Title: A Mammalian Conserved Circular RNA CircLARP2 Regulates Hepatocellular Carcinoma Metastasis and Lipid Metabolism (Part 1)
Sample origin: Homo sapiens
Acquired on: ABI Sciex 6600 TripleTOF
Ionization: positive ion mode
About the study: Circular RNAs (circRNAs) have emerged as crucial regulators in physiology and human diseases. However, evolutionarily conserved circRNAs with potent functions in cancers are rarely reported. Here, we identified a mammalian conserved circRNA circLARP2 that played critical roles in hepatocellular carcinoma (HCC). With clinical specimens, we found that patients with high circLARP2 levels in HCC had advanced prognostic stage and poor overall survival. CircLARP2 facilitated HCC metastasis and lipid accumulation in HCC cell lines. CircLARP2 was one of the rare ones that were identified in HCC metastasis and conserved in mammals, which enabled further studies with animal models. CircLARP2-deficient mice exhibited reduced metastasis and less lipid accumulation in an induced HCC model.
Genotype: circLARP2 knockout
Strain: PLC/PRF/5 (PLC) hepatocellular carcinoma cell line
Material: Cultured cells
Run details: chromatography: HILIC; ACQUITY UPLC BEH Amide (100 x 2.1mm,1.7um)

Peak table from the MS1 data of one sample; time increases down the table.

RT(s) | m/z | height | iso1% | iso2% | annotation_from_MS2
238 | 392.914 | 4.2e4 | 7 | 30 |
240 | 362.903 | 1.1e5 | 8 | 26 |
240 | 264.926 | 1.1e5 | 6 | 19 |
241 | 656.833 | 8.6e4 | 13 | 48 |
241 | 558.855 | 6.1e4 | 13 | 42 |
242 | 308.847 | 3.0e4 | 6 | 62 |
243 | 602.777 | 3.5e4 | 13 | 87 |
247 | 176.875 | 2.6e4 | - | - |
248 | 270.110 | 3.7e4 | 16 | 9 |
249 | 241.998 | 3.3e5 | 10 | 15 |
249 | 731.880 | 7.2e4 | 23 | 53 |
249 | 339.971 | 4.3e4 | 18 | 26 |
249 | 232.153 | 2.7e4 | - | - | C11H22NO4+
249 | 535.926 | 2.3e4 | 18 | 49 |
249 | 431.870 | 2.0e4 | - | - |
249 | 437.950 | 1.1e5 | 19 | 32 |
249 | 633.904 | 5.6e4 | 19 | 40 |
250 | 528.847 | 6.9e5 | 10 | 42 |
250 | 281.008 | 1.1e5 | 17 | 15 |
250 | 476.960 | 3.6e4 | 22 | 29 |
250 | 188.069 | 3.1e4 | 16 | - |
250 | 238.914 | 2.9e4 | - | - |
250 | 237.918 | 2.3e4 | - | - |
250 | 770.889 | 2.1e4 | - | - |
251 | 626.824 | 8.0e5 | 10 | 48 |
251 | 724.798 | 8.6e4 | 15 | 63 |
251 | 630.818 | 7.8e4 | 16 | 13 |
251 | 432.865 | 7.7e4 | 11 | 16 |
251 | 822.775 | 5.7e4 | 19 | 71 |
251 | 532.841 | 4.9e4 | 15 | 14 |
251 | 920.751 | 3.6e4 | 19 | 78 |
251 | 336.890 | 3.6e4 | - | - |
251 | 1018.727 | 2.2e4 | 37 | - |
251 | 234.916 | 2.2e6 | 3 | 18 |
251 | 332.893 | 1.3e6 | 6 | 25 |
251 | 430.869 | 1.9e5 | - | - |
252 | 136.939 | 8.4e5 | 2 | 14 |
252 | 104.106 | 8.7e4 | 6 | - | Choline, C5H14NO [M]+
254 | 697.895 | 2.0e5 | 16 | 49 |
254 | 599.918 | 1.5e5 | 18 | 44 |
